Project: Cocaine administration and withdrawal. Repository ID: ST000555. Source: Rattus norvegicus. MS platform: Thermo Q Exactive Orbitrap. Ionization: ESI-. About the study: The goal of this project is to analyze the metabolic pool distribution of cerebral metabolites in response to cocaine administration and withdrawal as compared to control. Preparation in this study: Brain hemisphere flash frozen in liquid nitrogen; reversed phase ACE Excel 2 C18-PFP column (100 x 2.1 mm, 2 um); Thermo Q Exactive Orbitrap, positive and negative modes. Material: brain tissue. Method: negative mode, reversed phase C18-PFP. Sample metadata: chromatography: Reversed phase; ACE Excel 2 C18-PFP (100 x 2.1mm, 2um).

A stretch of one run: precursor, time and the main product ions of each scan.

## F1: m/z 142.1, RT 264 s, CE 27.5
1. 70.9 = 2
2. 84.2 = 1
3. 97.0 = 1
4. 99.0 = 2
5. 101.0 = 5
6. 102.0 = 1
7. 113.0 = 1
8. 114.0 = 1
9. 123.1 = 2
10. 127.0 = 4
11. 142.2 = 100

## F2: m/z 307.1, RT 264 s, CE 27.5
1. 233.1 = 3
2. 245.2 = 3
3. 257.2 = 4
4. 259.1 = 100
5. 260.2 = 14
6. 261.1 = 89
7. 262.2 = 17
8. 263.1 = 10
9. 279.0 = 10
10. 289.2 = 9

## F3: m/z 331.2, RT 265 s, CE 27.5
1. 161.9 = 58
2. 163.0 = 5
3. 189.1 = 6
4. 243.3 = 30
5. 244.2 = 5
6. 253.2 = 5
7. 269.2 = 79
8. 270.3 = 10
9. 287.1 = 100
10. 288.2 = 15
11. 312.6 = 4
12. 313.2 = 39
13. 314.2 = 11

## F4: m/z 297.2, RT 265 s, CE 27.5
1. 235.2 = 100
2. 236.2 = 14
3. 278.1 = 10
4. 279.2 = 58
5. 280.2 = 7
6. 281.1 = 4

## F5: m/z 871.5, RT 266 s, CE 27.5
1. 405.2 = 11
2. 426.4 = 16
3. 444.4 = 24
4. 574.4 = 11
5. 724.8 = 11
6. 782.1 = 14
7. 796.8 = 12
8. 826.9 = 19
9. 832.0 = 13
10. 839.7 = 20
11. 850.0 = 33
12. 855.1 = 30
13. 857.5 = 37
14. 859.3 = 100

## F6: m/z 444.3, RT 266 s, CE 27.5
1. 128.0 = 32
2. 146.0 = 55
3. 181.0 = 9
4. 225.0 = 15
5. 271.0 = 26
6. 314.2 = 32
7. 315.3 = 50
8. 316.2 = 9
9. 382.1 = 6
10. 400.2 = 100
11. 401.3 = 15
12. 425.3 = 7
13. 426.2 = 92
14. 427.3 = 26

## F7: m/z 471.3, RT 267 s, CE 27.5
1. 154.0 = 25
2. 306.9 = 23
3. 317.3 = 46
4. 319.3 = 22
5. 341.4 = 61
6. 382.2 = 39
7. 426.6 = 40
8. 427.3 = 54
9. 428.3 = 40
10. 440.2 = 27
11. 443.5 = 24
12. 452.4 = 63
13. 453.4 = 100
14. 454.4 = 90

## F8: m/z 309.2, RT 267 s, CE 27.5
1. 247.1 = 100
2. 248.3 = 17
3. 265.1 = 4
4. 291.2 = 51
5. 292.2 = 10

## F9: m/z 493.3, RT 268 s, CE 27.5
1. 373.3 = 18
2. 374.6 = 4
3. 449.2 = 3
4. 450.4 = 3
5. 475.2 = 100
6. 476.2 = 37
7. 493.2 = 4

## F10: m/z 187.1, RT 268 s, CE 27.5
1. 59.0 = 100
2. 97.9 = 3
3. 125.0 = 37
4. 127.1 = 3
5. 127.8 = 3
6. 129.0 = 3
7. 141.0 = 5
8. 141.9 = 4
9. 142.9 = 22
10. 159.2 = 7
11. 168.2 = 9
12. 169.1 = 23
13. 170.0 = 9
14. 187.2 = 10

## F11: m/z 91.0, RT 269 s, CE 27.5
1. 59.0 = 7
2. 71.0 = 8
3. 88.9 = 6
4. 90.9 = 100

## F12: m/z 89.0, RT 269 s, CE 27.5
1. 88.1 = 6
2. 89.0 = 100

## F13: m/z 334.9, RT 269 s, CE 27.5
1. 121.0 = 5
2. 151.0 = 4
3. 164.9 = 5
4. 247.6 = 3
5. 262.6 = 3
6. 263.2 = 5
7. 290.2 = 5
8. 291.2 = 25
9. 294.8 = 100
10. 295.8 = 5
11. 316.3 = 9

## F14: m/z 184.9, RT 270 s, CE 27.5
1. 88.9 = 71
2. 89.9 = 12
3. 97.0 = 18
4. 123.1 = 16
5. 127.0 = 36
6. 129.0 = 9
7. 140.2 = 26
8. 141.1 = 57
9. 153.1 = 12
10. 155.6 = 9
11. 156.9 = 15
12. 166.2 = 10
13. 166.9 = 78
14. 185.0 = 100

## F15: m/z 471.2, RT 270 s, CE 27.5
1. 259.2 = 4
2. 348.2 = 9
3. 387.3 = 7
4. 394.3 = 4
5. 397.6 = 5
6. 402.2 = 4
7. 409.5 = 5
8. 426.4 = 17
9. 427.3 = 5
10. 428.1 = 5
11. 443.6 = 10
12. 452.5 = 10
13. 453.3 = 100
14. 454.4 = 13

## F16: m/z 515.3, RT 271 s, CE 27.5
1. 411.2 = 26
2. 412.3 = 6
3. 497.2 = 100
4. 498.2 = 26

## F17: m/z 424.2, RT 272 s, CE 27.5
1. 127.9 = 27
2. 295.2 = 81
3. 296.3 = 10
4. 379.3 = 4
5. 380.3 = 20
6. 381.3 = 7
7. 405.5 = 5
8. 406.2 = 100
9. 407.3 = 21

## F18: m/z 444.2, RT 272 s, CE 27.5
1. 128.1 = 30
2. 146.0 = 64
3. 181.1 = 6
4. 225.0 = 14
5. 271.2 = 30
6. 314.2 = 45
7. 315.2 = 33
8. 382.4 = 6
9. 399.5 = 14
10. 400.2 = 89
11. 401.3 = 22
12. 425.4 = 15
13. 426.2 = 100
14. 427.2 = 25

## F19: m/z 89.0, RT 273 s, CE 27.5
1. 88.9 = 100

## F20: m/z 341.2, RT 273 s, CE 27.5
1. 223.1 = 100
2. 241.3 = 4
3. 297.1 = 19
4. 298.2 = 18
5. 322.2 = 6
6. 323.2 = 5

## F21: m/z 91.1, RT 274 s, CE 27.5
1. 59.0 = 5
2. 70.9 = 6
3. 89.0 = 2
4. 90.9 = 100

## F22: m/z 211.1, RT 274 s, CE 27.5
1. 153.9 = 100
2. 167.2 = 48

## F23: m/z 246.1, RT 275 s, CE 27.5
1. 132.9 = 25
2. 147.0 = 3
3. 159.9 = 3
4. 182.0 = 4
5. 202.0 = 6
6. 206.9 = 16
7. 218.0 = 100
8. 219.1 = 11

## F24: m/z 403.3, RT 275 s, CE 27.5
1. 143.1 = 14
2. 148.9 = 5
3. 161.0 = 5
4. 178.9 = 11
5. 223.1 = 100
6. 224.3 = 9
7. 284.2 = 5
8. 340.2 = 4
9. 358.1 = 11
10. 359.2 = 8
11. 360.2 = 5
12. 384.2 = 10
13. 385.2 = 11
14. 386.0 = 7

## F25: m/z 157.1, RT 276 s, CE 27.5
1. 113.0 = 1
2. 127.0 = 1
3. 139.0 = 1
4. 157.1 = 100

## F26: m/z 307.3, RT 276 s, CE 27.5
1. 289.2 = 100
2. 290.3 = 9

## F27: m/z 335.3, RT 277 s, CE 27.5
1. 187.3 = 5
2. 257.0 = 4
3. 272.2 = 3
4. 273.3 = 6
5. 274.2 = 4
6. 275.1 = 15
7. 291.2 = 12
8. 292.1 = 5
9. 295.0 = 100
10. 307.2 = 3
11. 316.3 = 14
12. 317.2 = 10

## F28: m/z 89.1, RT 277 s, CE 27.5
1. 88.1 = 6
2. 89.0 = 100

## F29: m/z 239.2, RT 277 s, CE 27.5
1. 129.0 = 74
2. 137.1 = 3
3. 155.1 = 4
4. 195.1 = 8
5. 221.1 = 100

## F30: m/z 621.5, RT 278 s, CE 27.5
1. 487.4 = 3
2. 535.4 = 100
3. 536.6 = 38
4. 559.4 = 73
5. 560.4 = 24
6. 577.5 = 5
7. 603.4 = 49
8. 604.5 = 19

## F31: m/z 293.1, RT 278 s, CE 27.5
1. 221.2 = 24
2. 236.2 = 100

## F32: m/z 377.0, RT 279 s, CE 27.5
1. 293.3 = 3
2. 314.5 = 11
3. 315.2 = 100
4. 358.9 = 7

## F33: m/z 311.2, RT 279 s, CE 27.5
1. 249.2 = 100
2. 250.2 = 8
3. 293.2 = 28
4. 294.3 = 3

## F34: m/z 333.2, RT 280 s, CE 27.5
1. 203.1 = 4
2. 205.1 = 9
3. 217.2 = 4
4. 283.3 = 5
5. 285.2 = 56
6. 286.4 = 16
7. 287.2 = 100
8. 288.2 = 21
9. 314.2 = 3
10. 315.2 = 6

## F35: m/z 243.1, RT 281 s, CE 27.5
1. 125.0 = 100
2. 169.0 = 23

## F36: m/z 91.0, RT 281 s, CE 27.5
1. 59.0 = 4
2. 71.0 = 6
3. 88.9 = 4
4. 90.9 = 100

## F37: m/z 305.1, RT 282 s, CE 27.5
1. 249.1 = 4
2. 250.0 = 4
3. 251.1 = 4
4. 261.1 = 5
5. 263.1 = 4
6. 277.1 = 100
7. 278.2 = 18
8. 305.1 = 3

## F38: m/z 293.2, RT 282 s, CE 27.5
1. 193.1 = 45
2. 194.2 = 4
3. 221.1 = 44
4. 236.1 = 100
5. 249.1 = 38
6. 250.2 = 6

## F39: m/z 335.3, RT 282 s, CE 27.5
1. 271.2 = 5
2. 273.2 = 100
3. 274.3 = 20
4. 291.2 = 21
5. 294.9 = 21
6. 299.2 = 5
7. 317.2 = 68
8. 318.3 = 15

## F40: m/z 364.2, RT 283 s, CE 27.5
1. 246.1 = 87
2. 247.2 = 10
3. 290.1 = 11
4. 319.0 = 4
5. 320.1 = 100
6. 321.3 = 11

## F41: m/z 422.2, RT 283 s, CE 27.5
1. 124.0 = 42
2. 150.9 = 4
3. 203.1 = 18
4. 229.1 = 4
5. 232.0 = 28
6. 256.2 = 50
7. 314.4 = 5
8. 316.1 = 100
9. 317.1 = 16
10. 376.9 = 7
11. 404.4 = 4
12. 405.1 = 7
13. 406.2 = 5
14. 407.4 = 5

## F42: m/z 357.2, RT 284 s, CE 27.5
1. 283.3 = 3
2. 295.0 = 15
3. 297.3 = 16
4. 312.1 = 13
5. 313.1 = 21
6. 314.2 = 100
7. 315.2 = 8
8. 338.2 = 4
9. 339.3 = 28
10. 340.3 = 6

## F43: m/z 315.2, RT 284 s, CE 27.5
1. 118.9 = 3
2. 136.9 = 4
3. 142.0 = 13
4. 187.1 = 5
5. 237.3 = 7
6. 253.1 = 34
7. 254.0 = 4
8. 270.1 = 20
9. 271.1 = 100
10. 272.1 = 20
11. 273.8 = 7
12. 296.2 = 7
13. 297.2 = 4
14. 298.2 = 7

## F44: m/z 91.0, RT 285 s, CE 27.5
1. 59.0 = 4
2. 71.0 = 6
3. 88.9 = 4
4. 91.0 = 100

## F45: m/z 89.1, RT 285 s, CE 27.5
1. 71.0 = 1
2. 88.9 = 100

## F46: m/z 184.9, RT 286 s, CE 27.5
1. 68.9 = 10
2. 89.0 = 74
3. 97.0 = 13
4. 98.9 = 5
5. 112.9 = 5
6. 114.9 = 6
7. 138.8 = 9
8. 140.1 = 42
9. 141.0 = 57
10. 153.0 = 16
11. 156.1 = 6
12. 164.2 = 11
13. 166.9 = 100
14. 185.1 = 93

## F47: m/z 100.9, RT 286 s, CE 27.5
1. 56.9 = 20
2. 57.9 = 1
3. 101.0 = 100

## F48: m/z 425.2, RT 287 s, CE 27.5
1. 381.1 = 100
2. 382.1 = 25

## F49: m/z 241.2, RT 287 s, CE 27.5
1. 99.1 = 4
2. 123.1 = 4
3. 141.0 = 77
4. 179.1 = 4
5. 196.3 = 5
6. 197.1 = 11
7. 198.3 = 5
8. 199.1 = 3
9. 204.9 = 4
10. 222.2 = 3
11. 223.2 = 100
12. 224.2 = 18
13. 225.1 = 9

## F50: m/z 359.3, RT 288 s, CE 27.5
1. 203.1 = 8
2. 217.1 = 5
3. 271.2 = 11
4. 281.2 = 9
5. 297.3 = 100
6. 298.3 = 22
7. 299.3 = 4
8. 315.2 = 72
9. 316.3 = 19
10. 323.2 = 4
11. 341.2 = 52
12. 342.1 = 12

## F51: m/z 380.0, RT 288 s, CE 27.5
1. 348.0 = 100

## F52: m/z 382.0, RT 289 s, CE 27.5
1. 349.0 = 34
2. 349.9 = 100

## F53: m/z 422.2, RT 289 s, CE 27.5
1. 123.9 = 21
2. 151.0 = 4
3. 203.1 = 5
4. 232.0 = 15
5. 256.0 = 23
6. 257.2 = 3
7. 316.1 = 100
8. 317.1 = 14
9. 406.2 = 4

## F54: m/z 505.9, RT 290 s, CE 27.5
1. 325.4 = 8
2. 343.4 = 21
3. 344.4 = 4
4. 399.3 = 6
5. 400.8 = 65
6. 422.3 = 7
7. 442.1 = 6
8. 444.1 = 100
9. 461.1 = 12
10. 461.9 = 9
11. 473.2 = 9
12. 486.2 = 4
13. 487.4 = 47
14. 488.3 = 10

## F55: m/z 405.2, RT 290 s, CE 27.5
1. 225.2 = 100
2. 226.2 = 14
3. 243.1 = 9
4. 286.1 = 8
5. 288.3 = 22
6. 332.2 = 10
7. 360.4 = 11
8. 361.8 = 33
9. 362.4 = 51
10. 365.6 = 13
11. 372.9 = 9
12. 386.5 = 16
13. 387.2 = 38
14. 388.2 = 8

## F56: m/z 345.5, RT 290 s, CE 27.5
1. 271.2 = 7
2. 280.4 = 51
3. 281.4 = 100
4. 282.5 = 60
5. 283.5 = 9
6. 313.2 = 4
7. 324.4 = 16
8. 325.4 = 32
9. 326.4 = 24
10. 327.4 = 4

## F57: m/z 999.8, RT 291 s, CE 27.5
1. 980.4 = 27
2. 985.5 = 100

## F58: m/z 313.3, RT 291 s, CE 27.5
1. 251.3 = 100
2. 252.2 = 15
3. 295.2 = 46
4. 296.3 = 8

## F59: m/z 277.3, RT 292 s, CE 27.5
1. 205.2 = 46
2. 206.1 = 6
3. 221.0 = 7
4. 233.2 = 100
5. 234.2 = 16

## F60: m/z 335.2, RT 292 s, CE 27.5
1. 193.1 = 5
2. 221.2 = 9
3. 261.0 = 5
4. 285.2 = 6
5. 287.2 = 100
6. 288.2 = 18
7. 289.2 = 63
8. 290.2 = 11
9. 291.3 = 6
10. 294.9 = 27
11. 315.1 = 20
12. 316.2 = 10
13. 317.3 = 33
14. 318.3 = 5
